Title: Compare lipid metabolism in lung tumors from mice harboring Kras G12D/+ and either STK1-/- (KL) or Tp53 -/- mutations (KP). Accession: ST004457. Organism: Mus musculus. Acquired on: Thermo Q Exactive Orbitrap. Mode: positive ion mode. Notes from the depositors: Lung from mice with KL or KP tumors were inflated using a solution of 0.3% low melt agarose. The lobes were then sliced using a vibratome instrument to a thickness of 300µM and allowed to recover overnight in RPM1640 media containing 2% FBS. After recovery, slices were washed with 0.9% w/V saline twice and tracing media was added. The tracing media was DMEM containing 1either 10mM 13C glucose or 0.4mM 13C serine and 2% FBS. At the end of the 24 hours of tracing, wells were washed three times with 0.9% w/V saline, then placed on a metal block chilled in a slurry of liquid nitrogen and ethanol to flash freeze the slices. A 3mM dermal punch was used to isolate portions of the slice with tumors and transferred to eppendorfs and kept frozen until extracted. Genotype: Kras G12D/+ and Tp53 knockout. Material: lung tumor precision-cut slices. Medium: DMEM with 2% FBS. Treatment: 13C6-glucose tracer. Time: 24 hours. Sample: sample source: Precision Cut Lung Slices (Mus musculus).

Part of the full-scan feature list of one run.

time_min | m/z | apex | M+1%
11.83 | 1588.129 | 1.2e7 | 84
11.83 | 1514.113 | 1.2e7 | 105
11.83 | 764.557 | 1.1e7 | 50
11.84 | 1591.139 | 1.4e7 | 79
11.84 | 1493.124 | 8.3e6 | 90
11.85 | 720.553 | 1.1e8 | 42
11.85 | 764.521 | 7.1e7 | 49
11.85 | 767.531 | 5.2e7 | 43
11.85 | 1567.139 | 3.6e7 | 90
11.85 | 723.562 | 3.3e7 | 38
11.85 | 1564.129 | 2.6e7 | 103
11.85 | 1490.113 | 8.2e6 | 109
11.86 | 782.568 | 7.3e8 | 50
11.86 | 785.577 | 4.7e8 | 46
11.86 | 793.604 | 2.5e7 | 80
11.86 | 797.618 | 2.3e7 | 44
11.86 | 791.597 | 1.8e7 | -
11.86 | 792.601 | 1.7e7 | -
11.86 | 790.594 | 1.4e7 | -
11.87 | 1481.123 | 6.3e6 | 73
11.88 | 1543.139 | 5.8e7 | 88
11.89 | 758.569 | 1.1e9 | 47
11.89 | 761.578 | 7.4e8 | 42
11.89 | 690.542 | 5.7e7 | 38
11.89 | 1519.139 | 5.2e7 | 89
11.89 | 1540.129 | 3.9e7 | 97
11.89 | 1516.129 | 3.8e7 | 90
11.89 | 768.601 | 2.8e7 | -
11.89 | 775.625 | 2.3e7 | 31
11.89 | 765.591 | 2.3e7 | -
11.89 | 1522.083 | 6.3e6 | 96
11.90 | 771.611 | 4.5e7 | 60
11.90 | 769.604 | 3.9e7 | 74
11.90 | 1525.093 | 8.0e6 | 85
11.90 | 722.511 | 2.6e7 | 49
11.90 | 766.594 | 2.1e7 | -
11.91 | 767.598 | 2.7e7 | -
11.91 | 1501.093 | 1.3e7 | 78
11.91 | 1477.091 | 7.3e6 | 61
11.92 | 1498.082 | 1.2e7 | 87
11.92 | 1474.080 | 6.8e6 | 74
11.93 | 740.522 | 2.0e8 | 43
11.93 | 743.532 | 7.2e7 | 39
11.93 | 1456.036 | 5.9e6 | 75
11.94 | 716.522 | 1.5e8 | 46
11.94 | 832.584 | 1.5e7 | 47
11.95 | 719.532 | 4.4e7 | 38
11.95 | 835.594 | 8.4e6 | 73
11.96 | 692.558 | 7.0e7 | 42
11.97 | 790.537 | 2.4e7 | 50
11.97 | 793.547 | 9.9e6 | 54
11.98 | 811.594 | 1.1e8 | 46
11.99 | 808.584 | 1.3e8 | 52
12.00 | 751.600 | 3.7e7 | 45
12.01 | 787.594 | 1.7e8 | 44
12.01 | 746.569 | 6.9e7 | 46
12.01 | 769.547 | 3.5e7 | 39
12.01 | 749.579 | 2.1e7 | 42
12.02 | 766.537 | 1.2e8 | 45
12.04 | 742.537 | 7.3e7 | -
12.04 | 745.548 | 2.0e7 | 36
12.04 | 744.544 | 7.9e6 | -
12.05 | 716.558 | 1.4e8 | 43
12.05 | 674.511 | 3.9e7 | 40
12.06 | 784.584 | 2.3e8 | -
12.06 | 789.600 | 2.4e7 | 29
12.06 | 837.609 | 6.3e6 | 53
12.07 | 790.573 | 1.2e8 | 54
12.07 | 731.606 | 1.0e8 | 45
12.07 | 718.574 | 9.6e7 | 44
12.07 | 834.600 | 8.6e6 | -
12.07 | 797.627 | 5.8e6 | 68
12.08 | 538.518 | 2.9e7 | 35
12.09 | 520.508 | 4.4e7 | 37
12.09 | 1521.155 | 1.2e7 | 82
12.09 | 1518.145 | 1.2e7 | 98
12.09 | 1452.134 | 9.3e6 | 80
12.09 | 1524.128 | 7.0e6 | 123
12.09 | 1450.120 | 5.8e6 | 77
12.10 | 756.549 | 9.5e6 | 54
12.11 | 755.638 | 3.0e7 | -
12.11 | 746.608 | 6.4e7 | -
12.11 | 743.598 | 4.6e7 | -
12.11 | 741.591 | 3.2e7 | -
12.12 | 734.569 | 2.2e9 | 45
12.12 | 737.578 | 6.8e8 | 42
12.12 | 1471.140 | 1.3e8 | 76
12.12 | 747.611 | 7.9e7 | 74
12.12 | 745.604 | 6.5e7 | -
12.12 | 744.601 | 5.5e7 | -
12.12 | 751.624 | 5.1e7 | 47
12.12 | 759.652 | 4.5e7 | 60
12.12 | 742.594 | 4.2e7 | -
12.12 | 757.645 | 3.5e7 | 74
12.12 | 763.665 | 3.1e7 | 44
12.12 | 767.678 | 7.6e6 | -
12.13 | 1468.130 | 1.9e8 | 88
12.13 | 1482.088 | 2.7e7 | 80
12.13 | 756.642 | 2.3e7 | -
12.15 | 748.526 | 1.5e8 | 48
12.15 | 1500.134 | 2.3e7 | 93
12.17 | 1504.157 | 8.3e6 | -
12.18 | 766.573 | 1.6e8 | 49
12.18 | 1458.089 | 3.7e7 | 96
12.18 | 772.584 | 9.0e6 | 41
12.18 | 692.521 | 6.5e6 | -
12.18 | 775.594 | 6.1e6 | 31
12.19 | 742.573 | 7.1e7 | 47
12.19 | 792.589 | 3.4e7 | 58
12.19 | 727.537 | 2.3e7 | 26
12.19 | 1502.145 | 1.2e7 | 96
12.19 | 1472.047 | 9.9e6 | 93
12.19 | 704.558 | 6.2e6 | 47
12.20 | 724.527 | 6.7e8 | 47
12.20 | 1448.047 | 3.9e7 | 86
12.20 | 753.552 | 9.8e6 | 30
12.21 | 583.508 | 6.0e6 | 39
12.21 | 746.508 | 5.9e6 | 36
12.22 | 700.527 | 9.1e7 | 40
12.22 | 771.599 | 2.3e7 | 36
12.22 | 1424.047 | 9.2e6 | 75
12.23 | 768.589 | 1.8e8 | 46
12.23 | 1497.156 | 2.3e7 | 80
12.23 | 774.542 | 2.0e7 | 55
12.23 | 757.621 | 8.5e6 | 52
12.23 | 706.574 | 6.9e6 | 38
12.24 | 1494.147 | 2.3e7 | 88
12.24 | 1484.104 | 1.7e7 | 97
12.24 | 1451.062 | 9.8e6 | 45
12.24 | 777.641 | 2.3e7 | 32
12.24 | 1505.166 | 8.9e6 | 56
12.25 | 760.585 | 9.4e8 | 47
12.25 | 763.594 | 4.9e8 | 43
12.25 | 744.589 | 8.1e7 | 39
12.25 | 1523.172 | 3.5e7 | 83
12.25 | 729.553 | 2.6e7 | 36
12.25 | 772.624 | 2.1e7 | -
12.25 | 1528.167 | 7.7e6 | 128
12.25 | 747.599 | 6.3e6 | 33
12.26 | 773.627 | 3.2e7 | 63
12.26 | 1520.163 | 3.0e7 | 98
12.26 | 771.620 | 2.5e7 | -
12.26 | 770.617 | 1.8e7 | -
12.26 | 769.613 | 1.8e7 | -
12.26 | 785.576 | 5.9e6 | -
12.27 | 726.542 | 1.7e8 | 46
12.28 | 818.605 | 9.6e6 | 62
12.29 | 718.538 | 8.5e7 | 46
12.29 | 702.543 | 2.8e7 | 47
12.30 | 721.548 | 2.4e7 | 36
12.31 | 750.543 | 1.1e8 | 47
12.32 | 733.621 | 1.9e7 | 46
12.32 | 540.535 | 1.8e7 | 42
12.33 | 794.605 | 8.3e7 | 50
12.33 | 783.637 | 1.1e7 | 55
12.35 | 752.559 | 4.1e7 | 45
12.36 | 770.605 | 1.9e7 | -
12.36 | 861.668 | 9.5e6 | 64
12.36 | 755.569 | 7.2e6 | 36
12.37 | 834.600 | 1.1e8 | 57
12.37 | 837.609 | 4.1e7 | 51
12.37 | 803.631 | 4.0e7 | 49
12.38 | 792.553 | 1.5e8 | 53
12.38 | 795.563 | 3.7e7 | 44
12.38 | 812.654 | 3.2e7 | 59
12.39 | 762.543 | 6.1e6 | 47
12.40 | 795.627 | 1.9e7 | -
12.40 | 1623.203 | 7.2e6 | 72
12.41 | 810.600 | 3.9e8 | 52
12.41 | 813.609 | 1.7e8 | 45
12.41 | 748.584 | 3.3e7 | 45
12.41 | 751.594 | 1.4e7 | 38
12.42 | 1620.193 | 6.1e6 | 93
12.43 | 1599.203 | 1.0e7 | 83
12.43 | 1596.193 | 9.3e6 | 99
12.43 | 1578.145 | 5.9e6 | 97
12.44 | 768.553 | 3.7e8 | 48
12.44 | 790.613 | 9.8e7 | 46
12.44 | 771.563 | 5.0e7 | 34
12.44 | 796.631 | 1.1e7 | 63
12.44 | 1575.202 | 7.6e6 | 92
12.44 | 799.643 | 6.2e6 | 74
12.45 | 1528.167 | 1.3e7 | 92
12.45 | 1536.098 | 1.2e7 | 89
12.45 | 721.581 | 1.0e7 | 74
12.45 | 1554.143 | 7.0e6 | 102
12.45 | 1504.167 | 2.1e7 | 92
12.45 | 1508.181 | 1.0e7 | 69
12.45 | 1572.191 | 6.5e6 | 111
12.46 | 786.600 | 4.4e8 | 50
12.46 | 789.610 | 2.2e8 | -
12.46 | 732.620 | 1.0e7 | -
12.46 | 1486.120 | 7.8e6 | 101
12.46 | 1512.097 | 7.1e6 | 102
12.47 | 718.574 | 7.1e8 | 44
12.47 | 744.553 | 1.5e8 | 49
12.47 | 809.652 | 5.2e7 | 48
12.47 | 1436.141 | 2.2e7 | 82
12.47 | 728.606 | 1.6e7 | 44
12.47 | 726.600 | 1.2e7 | 51
12.47 | 724.593 | 8.7e6 | 63
12.48 | 747.563 | 2.4e7 | 43
12.48 | 738.542 | 1.3e7 | 45
12.50 | 676.527 | 2.9e7 | 40
12.50 | 728.559 | 8.0e6 | 45
12.54 | 720.588 | 4.5e8 | 43
12.54 | 794.569 | 3.5e7 | 43
12.54 | 836.615 | 3.2e7 | 48
12.54 | 550.628 | 1.3e7 | -
12.54 | 839.625 | 1.2e7 | 46
12.54 | 740.557 | 7.3e6 | 51
12.54 | 742.572 | 5.9e6 | 47
12.55 | 777.610 | 8.8e6 | 35
12.55 | 797.579 | 6.0e6 | 47
12.57 | 779.631 | 6.9e7 | 46
12.57 | 684.202 | 6.4e6 | 57
12.58 | 774.600 | 1.9e7 | 53
12.59 | 744.589 | 9.5e7 | 45
12.59 | 829.647 | 2.2e7 | 54
12.59 | 705.551 | 9.2e6 | 29
12.60 | 702.543 | 3.0e8 | 44
12.60 | 1404.079 | 8.8e6 | 87
12.61 | 755.567 | 1.3e7 | 40
12.64 | 706.540 | 6.9e6 | 50
12.65 | 746.605 | 1.5e8 | 46
12.65 | 749.615 | 1.8e7 | 39
12.65 | 709.550 | 5.8e6 | 47
12.65 | 704.558 | 5.3e7 | 41
12.67 | 663.453 | 1.5e8 | 45
12.67 | 812.615 | 1.0e8 | 48
12.67 | 770.569 | 4.2e7 | 45
12.67 | 815.625 | 2.9e7 | 44
12.67 | 818.605 | 1.7e7 | 51
12.67 | 680.480 | 1.4e7 | 48
12.68 | 776.558 | 1.2e8 | 51
12.68 | 759.637 | 9.0e7 | 48
12.68 | 799.630 | 1.2e7 | 37
12.68 | 798.627 | 7.3e6 | -
12.68 | 779.567 | 7.3e6 | 34
12.69 | 757.585 | 7.1e6 | 44
12.70 | 548.540 | 1.5e7 | 36
12.70 | 682.540 | 1.4e7 | 49
12.70 | 685.550 | 1.1e7 | 43
12.71 | 566.550 | 1.2e7 | 38
12.73 | 775.644 | 6.2e6 | -
12.73 | 720.554 | 6.1e6 | 43
12.74 | 765.610 | 1.8e8 | 45
12.75 | 762.600 | 3.0e8 | 48
12.75 | 794.605 | 5.5e7 | 50
12.75 | 794.708 | 2.2e7 | 50
12.75 | 755.572 | 9.6e6 | 29
12.76 | 752.559 | 2.7e8 | 49
12.76 | 778.574 | 3.0e7 | 49
12.76 | 820.620 | 1.4e7 | 51
12.76 | 1504.109 | 7.1e6 | 92
12.77 | 800.615 | 5.9e6 | 43
12.79 | 661.550 | 1.1e7 | 40
12.79 | 558.509 | 1.1e7 | 31
12.79 | 658.540 | 8.9e6 | 43
12.79 | 728.558 | 4.2e7 | 47
12.79 | 523.472 | 2.0e7 | 36
12.79 | 770.605 | 1.9e7 | 51
12.79 | 526.482 | 1.1e7 | 35
12.79 | 732.590 | 6.7e6 | 44
12.80 | 841.641 | 1.5e7 | 48
12.80 | 822.636 | 9.9e6 | 60
12.80 | 581.599 | 7.4e6 | 37
12.80 | 599.610 | 6.9e6 | 45
12.82 | 796.620 | 5.5e7 | 49
12.83 | 754.573 | 1.0e8 | 47
12.83 | 785.653 | 7.8e7 | 50
12.83 | 757.584 | 1.2e7 | 38
12.83 | 634.540 | 9.3e6 | 41
12.83 | 637.550 | 6.0e6 | 33
12.84 | 697.365 | 6.0e6 | 34
12.86 | 746.569 | 1.9e8 | 46
12.86 | 791.625 | 1.1e8 | 43
12.86 | 772.621 | 2.6e7 | 44
12.86 | 730.574 | 1.1e7 | 49
12.86 | 788.616 | 3.0e8 | 51
12.86 | 1576.225 | 5.8e6 | 88
12.87 | 839.634 | 1.7e7 | -
12.88 | 796.585 | 4.4e7 | 50
12.88 | 799.594 | 9.8e6 | 34
12.90 | 838.631 | 3.5e7 | -
12.91 | 840.637 | 7.9e6 | -
12.92 | 811.668 | 7.2e8 | 54
12.94 | 833.650 | 1.3e7 | 51
12.95 | 761.653 | 1.1e7 | 44
12.95 | 568.566 | 7.7e6 | 44
12.95 | 587.534 | 5.8e6 | 39
12.96 | 549.487 | 2.0e7 | 38
12.96 | 584.524 | 1.6e7 | 39
12.96 | 552.497 | 7.6e6 | 36
12.99 | 831.694 | 1.2e7 | 53
13.01 | 658.540 | 3.1e7 | 44
13.01 | 661.550 | 3.0e7 | 41
13.01 | 773.653 | 1.1e7 | 48
13.01 | 772.585 | 9.2e6 | 41
13.01 | 787.669 | 8.8e6 | 56
13.02 | 757.707 | 6.7e6 | 49
13.05 | 814.631 | 4.7e7 | 49
13.05 | 817.641 | 2.3e7 | 46
13.08 | 837.684 | 1.4e7 | 54
13.09 | 852.801 | 8.1e6 | 60
13.10 | 634.540 | 4.7e7 | 46
13.10 | 637.550 | 3.9e7 | 39
13.10 | 617.514 | 1.0e7 | 43
13.10 | 620.524 | 8.5e6 | 38
13.10 | 704.559 | 7.0e6 | 41
13.10 | 599.503 | 6.0e6 | 39
13.11 | 822.600 | 6.2e6 | 47
13.13 | 644.597 | 3.1e7 | 45
13.13 | 746.605 | 3.0e7 | 49
13.14 | 626.587 | 2.2e7 | 42
13.14 | 684.556 | 1.1e7 | 48
13.14 | 687.566 | 7.9e6 | 45
13.14 | 864.647 | 6.2e6 | 56
13.15 | 610.540 | 6.9e7 | 41
13.15 | 613.550 | 5.0e7 | 39
13.15 | 575.503 | 3.6e7 | 42
13.15 | 578.513 | 2.4e7 | 37
13.15 | 615.495 | 6.9e6 | 43
13.19 | 799.668 | 2.6e7 | 52
13.20 | 840.647 | 9.6e6 | -
13.20 | 748.621 | 2.4e7 | 46
13.20 | 565.566 | 1.8e7 | 38
13.22 | 730.574 | 5.4e7 | 45
13.23 | 780.590 | 2.9e7 | 49
13.23 | 660.556 | 1.8e7 | 41
13.23 | 663.566 | 1.4e7 | 38
13.26 | 824.652 | 1.3e7 | 51
13.26 | 772.621 | 8.5e6 | 48
13.27 | 603.571 | 1.4e7 | 39
13.28 | 568.534 | 1.5e7 | 38
13.28 | 784.666 | 1.2e7 | 53
13.28 | 792.689 | 7.8e6 | 56
13.28 | 848.615 | 6.5e6 | 48
13.29 | 636.556 | 2.3e7 | 41
13.29 | 639.566 | 1.4e7 | 41
13.29 | 732.590 | 1.0e7 | 52
13.30 | 601.519 | 7.9e6 | 39
13.30 | 890.662 | 6.7e6 | 55
13.31 | 804.590 | 8.2e6 | 51
13.32 | 774.637 | 1.2e7 | 49
13.34 | 787.668 | 3.2e8 | 52
13.34 | 791.683 | 1.6e7 | -
13.34 | 809.650 | 9.0e6 | 49
13.34 | 810.681 | 9.2e6 | 46
13.34 | 798.690 | 6.7e6 | 42
13.37 | 1600.345 | 6.7e6 | 101
13.39 | 594.581 | 6.5e6 | 40
13.40 | 822.738 | 2.6e7 | 51
13.40 | 576.571 | 7.0e6 | -
13.41 | 813.684 | 9.9e8 | 53
13.41 | 1626.360 | 2.0e7 | 111
13.43 | 835.665 | 2.9e7 | 49
13.43 | 790.632 | 7.3e6 | 46
13.47 | 609.630 | 1.2e7 | 43
13.47 | 627.641 | 1.7e7 | 41
13.47 | 866.662 | 7.5e6 | 54
13.50 | 586.540 | 6.0e7 | 39
13.50 | 589.550 | 3.3e7 | 34
13.50 | 578.594 | 9.1e6 | 44
13.50 | 580.600 | 6.7e6 | 38
13.51 | 551.503 | 1.1e8 | 41
13.51 | 554.513 | 5.9e7 | 37
13.51 | 566.553 | 1.1e7 | 44
13.51 | 564.546 | 8.4e6 | 55
13.51 | 576.587 | 8.4e6 | 55
13.51 | 568.560 | 7.9e6 | 36
13.51 | 591.495 | 7.7e6 | 41
13.51 | 574.580 | 6.1e6 | -
13.53 | 819.703 | 8.7e6 | -
13.54 | 816.647 | 1.1e7 | 54
13.55 | 725.396 | 7.2e6 | 35
13.59 | 620.597 | 1.6e7 | 48
13.59 | 602.587 | 1.3e7 | 39
13.61 | 839.699 | 9.2e7 | 56
13.63 | 642.545 | 3.3e7 | 45
13.64 | 625.519 | 7.9e6 | 42
13.66 | 615.566 | 2.2e7 | 35
13.67 | 789.684 | 3.9e7 | 55
13.67 | 612.556 | 3.0e7 | 40
13.67 | 577.519 | 3.0e7 | 39
13.67 | 580.529 | 2.1e7 | 37
13.68 | 646.613 | 1.8e8 | 48
13.68 | 628.602 | 1.3e8 | 47
13.68 | 668.594 | 2.3e7 | 44
13.72 | 842.662 | 8.4e6 | 53
13.74 | 815.699 | 1.4e8 | 54
13.74 | 837.681 | 7.3e6 | 56
13.75 | 801.684 | 6.9e7 | 52
13.75 | 686.571 | 1.2e7 | 44
13.76 | 618.545 | 4.6e7 | 43
13.77 | 644.561 | 4.3e7 | 46
13.77 | 601.519 | 2.3e7 | 42
13.78 | 627.534 | 1.2e7 | 44
13.79 | 655.603 | 2.3e7 | 44
13.79 | 649.516 | 6.6e6 | 47
